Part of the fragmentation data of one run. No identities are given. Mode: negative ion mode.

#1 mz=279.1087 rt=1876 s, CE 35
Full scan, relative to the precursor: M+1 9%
peaks <- data.frame(Mz = c(89.024, 100.988, 113.022, 116.964, 119.037, 143.047, 158.923, 179.055),
  height = c(449, 741, 605, 10000, 453, 455, 621, 308))

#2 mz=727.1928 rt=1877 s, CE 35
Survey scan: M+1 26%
peaks <- data.frame(Mz = c(303.163, 321.112, 387.067, 405.029, 623.117, 624.238, 709.123, 710.211),
  height = c(344, 569, 814, 541, 1300, 235, 10000, 2551))

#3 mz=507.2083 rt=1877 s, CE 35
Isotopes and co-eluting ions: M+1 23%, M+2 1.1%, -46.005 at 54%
peaks <- data.frame(Mz = c(345.290, 461.266),
  height = c(241, 10000))

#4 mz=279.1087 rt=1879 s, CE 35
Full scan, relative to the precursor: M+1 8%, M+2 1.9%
peaks <- data.frame(Mz = c(88.914, 101.016, 112.929, 117.013, 118.991, 143.068, 159.106),
  height = c(534, 801, 696, 10000, 517, 341, 486))

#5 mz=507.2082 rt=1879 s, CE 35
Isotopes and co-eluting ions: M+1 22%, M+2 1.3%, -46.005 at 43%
peaks <- data.frame(Mz = c(345.163, 461.319, 489.171),
  height = c(418, 10000, 290))

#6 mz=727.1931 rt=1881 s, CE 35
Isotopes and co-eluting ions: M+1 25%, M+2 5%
peaks <- data.frame(Mz = c(303.130, 321.067, 387.061, 405.068, 623.239, 685.182, 709.159),
  height = c(421, 597, 735, 657, 1504, 237, 10000))

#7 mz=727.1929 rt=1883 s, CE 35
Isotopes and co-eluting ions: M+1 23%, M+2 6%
peaks <- data.frame(Mz = c(303.173, 321.188, 387.014, 405.129, 563.224, 623.250, 685.198, 709.162),
  height = c(413, 436, 797, 617, 253, 1326, 206, 10000))

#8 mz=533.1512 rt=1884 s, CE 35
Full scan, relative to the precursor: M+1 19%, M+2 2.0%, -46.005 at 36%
peaks <- data.frame(Mz = c(157.067, 177.080, 235.089, 241.053, 283.044, 304.879, 311.336, 325.315, 388.291, 401.320, 417.312, 418.506, 428.996, 432.333, 447.303, 456.763, 473.281, 475.426, 477.091, 478.480, 486.794, 487.529, 489.073, 490.371, 493.894, 495.567, 497.316, 514.230, 515.337),
  height = c(536, 421, 1465, 411, 734, 652, 564, 1025, 258, 1124, 379, 421, 379, 399, 312, 252, 1904, 839, 239, 221, 6938, 270, 665, 540, 303, 1210, 10000, 896, 1580))

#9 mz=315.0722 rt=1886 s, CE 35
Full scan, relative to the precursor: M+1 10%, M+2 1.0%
peaks <- data.frame(Mz = c(107.876, 108.985, 121.022, 151.013, 151.993, 153.000, 163.073, 165.070, 179.047, 181.055, 194.964, 207.015, 225.106),
  height = c(542, 786, 226, 795, 3638, 10000, 961, 1310, 277, 335, 383, 429, 755))

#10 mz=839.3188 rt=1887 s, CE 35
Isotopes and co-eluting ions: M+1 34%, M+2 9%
peaks <- data.frame(Mz = c(245.238, 315.131, 337.028, 341.409, 352.094, 401.238, 405.347, 407.084, 424.470, 429.102, 475.280, 487.069, 497.329, 564.045, 590.069, 639.226, 677.655, 686.674, 707.363, 708.351, 739.458, 741.277, 753.444, 791.675, 795.489, 803.354, 820.076, 821.200),
  height = c(370, 1310, 2094, 347, 294, 244, 225, 385, 393, 220, 10000, 548, 840, 467, 393, 300, 394, 269, 294, 369, 268, 558, 418, 518, 345, 765, 341, 1920))

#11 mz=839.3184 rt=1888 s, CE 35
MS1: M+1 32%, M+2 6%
peaks <- data.frame(Mz = c(341.030, 351.086, 436.130, 465.300, 475.331, 479.181, 497.265, 508.886, 542.468, 545.221, 577.629, 618.347, 656.229, 707.509, 708.159, 795.633, 809.522, 821.514),
  height = c(733, 397, 313, 736, 10000, 375, 998, 285, 1437, 314, 370, 535, 378, 1721, 572, 360, 967, 1368))

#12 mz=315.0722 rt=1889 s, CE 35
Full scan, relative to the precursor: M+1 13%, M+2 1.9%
peaks <- data.frame(Mz = c(107.992, 109.014, 151.023, 152.055, 152.962, 163.079, 165.043, 181.086, 195.092, 207.059, 225.053),
  height = c(580, 870, 547, 3987, 10000, 860, 1592, 363, 383, 381, 861))

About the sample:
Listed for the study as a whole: Petroselinum crispum, blank sample
Acquired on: LTQ-FT (Thermo Fisher Scientific)
This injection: tissue: shoot; cultivar: Paramount; organism: Petroselinum crispum; treatment: greenhouse grown, 34S labeled
Title: LC-MS analysis of parsley
